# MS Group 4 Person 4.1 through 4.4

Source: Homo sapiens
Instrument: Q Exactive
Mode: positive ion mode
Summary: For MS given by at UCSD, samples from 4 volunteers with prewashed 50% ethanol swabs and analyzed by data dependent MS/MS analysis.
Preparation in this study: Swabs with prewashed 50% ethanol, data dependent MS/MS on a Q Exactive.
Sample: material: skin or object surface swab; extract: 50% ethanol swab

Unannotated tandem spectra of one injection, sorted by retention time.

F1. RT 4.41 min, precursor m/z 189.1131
Dominant, over 30%: 105.964, 107.061, 116.967, 139.982, 148.087, 167.979, 189.116. Intermediate, 10 to 30%: 149.025, 149.955, 165.985, 166.984, 167.965. Minor, up to 10%: 86.875, 108.988, 115.972, 121.967, 131.086, 137.988, 144.963, 145.103, 154.971, 167.955.

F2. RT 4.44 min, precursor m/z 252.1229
Dominant, over 30%: 196.063, 224.091, 252.123. Intermediate, 10 to 30%: 225.097. Minor, up to 10%: 78.955, 81.071, 90.978, 99.988, 122.864, 197.065, 197.120, 230.000.

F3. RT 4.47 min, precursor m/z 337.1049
Dominant, over 30%: 337.105. Intermediate, 10 to 30%: 149.073, 296.155. Minor, up to 10%: 123.886, 132.886, 145.074, 232.906, 254.144.

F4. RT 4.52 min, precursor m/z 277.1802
Dominant, over 30%: 149.023, 213.923, 235.169, 277.179. Intermediate, 10 to 30%: 236.175. Minor, up to 10%: 80.949, 81.071, 90.978, 95.087, 129.029, 179.108, 219.059, 231.937.

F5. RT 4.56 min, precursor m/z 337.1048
Dominant, over 30%: 337.104. Intermediate, 10 to 30%: 149.073. Minor, up to 10%: 112.142, 140.069, 167.181, 238.841, 296.155.

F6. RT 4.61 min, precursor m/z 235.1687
Dominant, over 30%: 90.978, 99.987, 213.926, 235.173. Intermediate, 10 to 30%: 113.965, 117.999, 172.980, 177.057, 179.108, 211.987. Minor, up to 10%: 80.028, 177.165, 183.915, 188.969, 193.931, 201.924, 203.940, 206.980, 211.943, 212.967, 213.013, 231.935.

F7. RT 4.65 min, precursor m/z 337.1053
Dominant, over 30%: 337.104. Intermediate, 10 to 30%: 296.154. Minor, up to 10%: 80.949, 85.120, 149.072, 177.008, 261.957.

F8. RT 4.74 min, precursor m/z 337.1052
Dominant, over 30%: 337.104. Intermediate, 10 to 30%: 149.072. Minor, up to 10%: 88.114, 246.174, 296.153.

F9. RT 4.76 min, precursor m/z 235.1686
Dominant, over 30%: 90.977, 235.168. Intermediate, 10 to 30%: 99.988, 117.998, 118.088, 213.923. Minor, up to 10%: 90.973, 93.072, 113.965, 131.976, 136.010, 172.979, 177.057, 177.094, 179.109, 183.914, 188.971, 201.925, 206.981, 211.943, 213.014, 231.934.

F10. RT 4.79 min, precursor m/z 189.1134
Dominant, over 30%: 105.963, 107.061, 139.982, 148.087, 149.023, 167.979, 189.116. Intermediate, 10 to 30%: 116.966, 149.954, 166.984, 167.965. Minor, up to 10%: 108.064, 114.972, 121.967, 133.103, 137.988, 138.987, 149.091, 154.971, 164.984, 165.984, 167.057.

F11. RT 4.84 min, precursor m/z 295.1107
Dominant, over 30%: 90.977, 249.078, 272.094. Intermediate, 10 to 30%: 85.030, 158.966, 165.038, 221.121, 254.087, 273.102. Minor, up to 10%: 81.071, 95.087, 101.025, 113.965, 116.974, 121.102, 213.116, 232.930, 250.084, 250.941, 254.143, 267.092, 274.097.

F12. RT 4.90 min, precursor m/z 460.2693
Dominant, over 30%: 119.086. Intermediate, 10 to 30%: 120.089, 135.080. Minor, up to 10%: 107.087, 129.055, 136.085, 140.070, 147.066, 281.142, 390.100, 415.217.

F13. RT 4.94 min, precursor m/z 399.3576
Dominant, over 30%: 296.294. Intermediate, 10 to 30%: 297.298, 309.182. Minor, up to 10%: 81.071, 85.102, 95.087, 101.061, 111.045, 129.055, 262.705, 296.263, 355.194, 380.322, 381.320.

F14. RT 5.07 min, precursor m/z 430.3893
Dominant, over 30%: 311.294, 430.389. Intermediate, 10 to 30%: 312.298. Minor, up to 10%: 85.029, 85.101, 95.086, 97.101, 313.301.

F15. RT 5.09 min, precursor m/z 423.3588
Dominant, over 30%: 320.294, 321.298, 322.310. Minor, up to 10%: 81.071, 90.978, 95.087, 109.102, 121.103, 123.118, 230.104, 254.898, 287.163, 288.926, 320.259.

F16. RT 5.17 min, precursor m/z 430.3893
Dominant, over 30%: 311.294, 430.389. Intermediate, 10 to 30%: 312.297. Minor, up to 10%: 85.029, 85.102, 95.086, 97.102, 313.301.

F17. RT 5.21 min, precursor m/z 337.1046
Dominant, over 30%: 337.104. Intermediate, 10 to 30%: 123.118, 303.232. Minor, up to 10%: 81.071, 95.087, 95.962, 107.087, 109.102, 149.072, 149.134, 257.230, 298.884, 319.230.

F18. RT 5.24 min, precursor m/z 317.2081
Dominant, over 30%: 81.071, 95.087, 109.102, 203.144, 259.172, 271.171, 271.209, 273.189, 299.170, 299.205, 301.184. Intermediate, 10 to 30%: 90.978, 106.087, 147.119, 149.098, 157.103, 161.135, 229.162, 270.865, 272.859, 273.224, 301.219.

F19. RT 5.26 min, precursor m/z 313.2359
Dominant, over 30%: 313.235. Intermediate, 10 to 30%: 149.060. Minor, up to 10%: 81.071, 83.087, 85.102, 91.056, 95.087, 97.102, 98.985, 105.035, 109.102, 113.058, 149.133, 187.114, 267.176, 268.269, 268.304, 269.194, 271.170, 277.220, 279.236, 308.904.

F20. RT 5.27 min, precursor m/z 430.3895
Dominant, over 30%: 311.294, 430.389. Intermediate, 10 to 30%: 312.297. Minor, up to 10%: 81.070, 83.086, 90.977, 97.101, 313.301, 413.277.

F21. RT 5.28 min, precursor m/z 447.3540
Dominant, over 30%: 126.053, 344.293, 389.349, 447.355. Intermediate, 10 to 30%: 322.316, 345.302, 390.360. Minor, up to 10%: 76.091, 90.978, 92.080, 118.050, 255.305, 384.332, 400.304, 403.127, 426.145.

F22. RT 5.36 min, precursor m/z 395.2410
Dominant, over 30%: 349.234, 395.240. Intermediate, 10 to 30%: 303.230, 379.313. Minor, up to 10%: 95.087, 107.087, 189.008, 256.889, 304.237, 322.313, 324.329, 333.152, 335.170, 336.176, 349.194, 350.238, 351.245, 353.183, 354.185, 355.188.

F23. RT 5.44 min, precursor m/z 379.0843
Dominant, over 30%: 149.023, 222.969, 266.959. Intermediate, 10 to 30%: 238.964, 248.949, 267.966, 291.125, 323.025, 337.188, 339.163, 357.177. Minor, up to 10%: 89.061, 105.035, 223.974, 266.932, 273.119, 284.973, 314.145, 316.145, 338.188, 355.198, 379.088.

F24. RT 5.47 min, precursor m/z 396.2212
Dominant, over 30%: 335.167, 337.182, 355.193. Intermediate, 10 to 30%: 309.151, 327.161, 338.185, 356.196. Minor, up to 10%: 89.061, 121.065, 189.005, 203.024, 307.137, 310.155, 324.326, 328.164, 333.151, 336.177, 339.191, 353.176, 354.188, 373.190, 379.313.

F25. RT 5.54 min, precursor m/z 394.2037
Dominant, over 30%: 353.176, 371.188. Intermediate, 10 to 30%: 337.182, 351.161, 354.187, 355.193, 372.191. Minor, up to 10%: 89.061, 150.029, 189.009, 195.123, 309.156, 327.163, 329.184, 335.167, 349.242, 352.173, 369.172, 371.124, 371.143, 373.190, 377.333.

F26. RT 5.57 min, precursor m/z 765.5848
Dominant, over 30%: 765.584. Minor, up to 10%: 89.061, 133.087, 481.317, 631.305.

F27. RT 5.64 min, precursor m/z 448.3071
Dominant, over 30%: 201.127, 319.154, 375.217. Intermediate, 10 to 30%: 145.065, 202.131, 257.190, 273.149, 301.143, 320.156, 376.220. Minor, up to 10%: 81.071, 95.087, 97.077, 145.087, 173.098, 203.146, 274.154, 283.137, 302.149, 319.119, 329.212, 357.212.

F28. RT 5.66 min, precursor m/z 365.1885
Dominant, over 30%: 301.146, 319.156. Intermediate, 10 to 30%: 174.990, 189.006, 279.104, 281.120, 299.130, 302.149, 303.146, 320.160, 321.157, 337.167. Minor, up to 10%: 116.973, 173.011, 177.006, 282.122, 283.135, 297.115, 300.131, 324.162, 339.168, 342.173.

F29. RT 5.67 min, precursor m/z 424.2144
Dominant, over 30%: 335.167, 337.182, 355.193. Intermediate, 10 to 30%: 338.185, 356.196. Minor, up to 10%: 165.036, 179.052, 189.005, 203.021, 229.053, 243.067, 257.083, 322.310, 331.134, 333.151, 334.152, 336.168, 339.185, 353.177, 354.182, 357.198, 378.209.

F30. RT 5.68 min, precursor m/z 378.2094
Dominant, over 30%: 335.166, 337.182, 355.193. Intermediate, 10 to 30%: 336.176, 338.185, 356.196. Minor, up to 10%: 89.061, 90.949, 129.072, 130.980, 189.008, 243.070, 255.234, 331.265, 332.294, 333.157, 334.159, 337.144, 339.191, 353.184, 355.151, 378.214.

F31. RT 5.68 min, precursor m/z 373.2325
Dominant, over 30%: 90.977, 327.227. Intermediate, 10 to 30%: 328.230, 354.372, 373.238. Minor, up to 10%: 81.071, 83.087, 95.087, 97.102, 109.102, 111.118, 121.103, 123.118, 123.965, 135.118, 137.134, 149.134, 283.268, 300.360, 327.192, 329.250, 355.382.

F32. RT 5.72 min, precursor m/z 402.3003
Dominant, over 30%: 133.065, 189.127, 273.148, 329.211. Intermediate, 10 to 30%: 129.018, 141.091, 157.015, 185.081, 274.152, 330.214. Minor, up to 10%: 95.087, 105.071, 134.070, 139.004, 171.138, 190.134, 245.190, 255.142, 329.175, 347.225, 384.335, 402.306.

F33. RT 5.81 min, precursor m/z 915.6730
Dominant, over 30%: 915.674. Minor, up to 10%: 631.415, 659.445.

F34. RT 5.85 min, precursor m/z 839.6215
Dominant, over 30%: 839.621. Minor, up to 10%: 75.045, 87.045, 91.926, 95.087, 113.061, 131.071, 557.377, 583.391.

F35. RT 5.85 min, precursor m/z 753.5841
Dominant, over 30%: 753.584. Minor, up to 10%: 81.071, 85.077, 87.093, 95.087, 109.103, 115.076, 117.093, 131.072, 173.156, 175.135, 341.307, 671.342, 689.351.

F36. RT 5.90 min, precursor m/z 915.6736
Dominant, over 30%: 915.673. Minor, up to 10%: 631.405, 659.448.

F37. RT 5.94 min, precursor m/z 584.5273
Dominant, over 30%: 297.279, 311.258. Intermediate, 10 to 30%: 295.263, 298.282, 312.262. Minor, up to 10%: 81.071, 83.087, 85.077, 85.103, 89.061, 95.087, 97.102, 109.103, 123.118, 127.113, 269.251, 283.226, 295.233, 297.230, 297.247, 325.311, 326.316.

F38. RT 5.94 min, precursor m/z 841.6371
Dominant, over 30%: 841.636. Minor, up to 10%: 126.104, 557.378, 585.405.

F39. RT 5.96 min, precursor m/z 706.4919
Dominant, over 30%: 439.203, 495.265, 551.328, 607.391, 663.453. Intermediate, 10 to 30%: 383.141, 440.206, 496.269, 552.331, 608.394, 664.457. Minor, up to 10%: 89.061, 259.208, 327.078, 333.246, 341.311, 384.149, 439.148, 495.199, 607.299, 609.410, 673.550.

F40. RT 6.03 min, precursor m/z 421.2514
Dominant, over 30%: 357.208, 375.219. Intermediate, 10 to 30%: 335.166, 337.182, 339.197, 355.193, 358.211, 359.209, 376.222, 377.220. Minor, up to 10%: 116.972, 173.011, 174.990, 177.005, 189.005, 336.169, 338.184, 340.199, 341.199, 353.184, 356.203, 395.230.

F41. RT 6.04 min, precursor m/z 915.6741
Dominant, over 30%: 915.674. Minor, up to 10%: 631.400, 659.447.

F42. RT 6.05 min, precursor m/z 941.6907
Dominant, over 30%: 941.689. Minor, up to 10%: 117.092, 175.134, 657.431, 659.438.

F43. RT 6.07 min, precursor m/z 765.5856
Dominant, over 30%: 765.584. Minor, up to 10%: 101.071, 103.087, 481.313.

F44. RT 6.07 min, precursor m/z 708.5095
Dominant, over 30%: 439.203, 495.265, 496.269, 551.328, 607.390, 608.394, 663.453. Intermediate, 10 to 30%: 383.140, 440.206, 552.331, 664.456. Minor, up to 10%: 307.110, 327.077, 328.081, 384.144, 385.147, 441.209, 497.272, 553.334, 609.397, 665.460, 669.459.

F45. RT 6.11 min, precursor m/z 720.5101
Dominant, over 30%: 383.141, 439.203, 495.266, 496.270, 504.404, 551.328, 607.391, 663.456. Intermediate, 10 to 30%: 440.207, 505.406, 552.332, 608.392, 664.461. Minor, up to 10%: 115.077, 117.092, 190.125, 246.187, 327.080, 363.174, 441.214, 497.279, 506.417.

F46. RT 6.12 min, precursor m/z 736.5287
Dominant, over 30%: 75.101, 439.203, 495.266, 496.269, 551.328, 607.393, 663.453, 664.458. Intermediate, 10 to 30%: 95.087, 313.279, 314.282, 383.147, 520.442, 552.342, 608.405. Minor, up to 10%: 75.056, 76.077, 81.071, 83.087, 131.071, 255.235, 440.214.

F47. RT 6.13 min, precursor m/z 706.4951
Dominant, over 30%: 439.203, 495.265, 551.328, 607.391, 663.453. Intermediate, 10 to 30%: 383.140, 440.206, 496.269, 552.332, 608.394, 664.457. Minor, up to 10%: 327.078, 328.080, 384.144, 441.209, 497.271, 553.334, 609.398, 665.460.

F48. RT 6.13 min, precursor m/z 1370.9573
Dominant, over 30%: 439.203, 495.266, 496.269, 551.328, 607.391, 663.453, 664.457. Intermediate, 10 to 30%: 383.141, 440.206, 552.332, 608.394. Minor, up to 10%: 327.077, 384.146, 441.210, 497.273, 553.338, 609.397, 665.459, 708.511, 709.511.

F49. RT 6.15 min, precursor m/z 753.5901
Dominant, over 30%: 753.584. Minor, up to 10%: 81.071, 87.045, 87.093, 89.072, 90.056, 90.093, 108.087, 115.077, 117.093, 131.072, 175.135, 217.771, 233.176, 497.278, 565.906, 664.479.

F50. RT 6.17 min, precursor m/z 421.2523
Dominant, over 30%: 357.208, 375.219. Intermediate, 10 to 30%: 147.117, 189.008, 335.173, 337.182, 339.198, 353.186, 355.193, 358.211, 359.210, 376.221, 377.219, 388.709. Minor, up to 10%: 173.011, 174.990, 177.008, 338.192, 352.678, 353.679, 356.203, 395.238.

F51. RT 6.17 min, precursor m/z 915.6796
Dominant, over 30%: 915.674. Minor, up to 10%: 85.065, 85.077, 97.049, 120.929, 422.056, 566.980, 575.043, 583.022, 746.220.

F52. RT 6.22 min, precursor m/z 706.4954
Dominant, over 30%: 439.203, 495.265, 551.328, 607.391, 663.453. Intermediate, 10 to 30%: 383.140, 440.207, 496.269, 552.331, 608.394, 664.457. Minor, up to 10%: 327.077, 384.144, 439.146, 496.202, 497.271, 551.207, 553.344, 607.300, 665.474.

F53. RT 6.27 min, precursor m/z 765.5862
Dominant, over 30%: 765.584. Minor, up to 10%: 101.072, 103.087, 113.061, 333.247, 511.366.

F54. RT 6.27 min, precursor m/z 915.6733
Dominant, over 30%: 915.674. Minor, up to 10%: 85.077, 205.094, 631.413.

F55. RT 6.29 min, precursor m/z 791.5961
Dominant, over 30%: 85.077, 791.600. Intermediate, 10 to 30%: 131.083. Minor, up to 10%: 75.045, 81.071, 83.087, 91.923, 91.928, 95.087, 97.102, 109.102, 111.093, 117.092, 128.083, 128.120, 129.067, 131.072, 341.306, 342.311, 424.382, 511.371, 735.733.

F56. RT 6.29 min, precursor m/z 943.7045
Dominant, over 30%: 943.703. Minor, up to 10%: 81.961, 126.103, 137.869, 659.446, 707.892, 765.196.

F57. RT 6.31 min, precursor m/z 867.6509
Dominant, over 30%: 867.651. Minor, up to 10%: 82.903, 91.924, 112.088, 117.092, 126.104, 131.108, 211.992, 251.253, 283.267, 286.946, 291.180, 329.177, 583.390, 585.402.

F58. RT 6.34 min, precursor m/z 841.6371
Dominant, over 30%: 841.637. Minor, up to 10%: 557.366, 558.383, 585.410.

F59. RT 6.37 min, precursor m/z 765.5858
Dominant, over 30%: 765.584. Minor, up to 10%: 81.071, 91.925, 103.088, 131.072, 483.339, 511.367.

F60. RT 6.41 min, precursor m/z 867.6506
Dominant, over 30%: 867.652. Minor, up to 10%: 112.088, 126.104, 228.141, 391.841, 524.199, 583.394, 585.399.
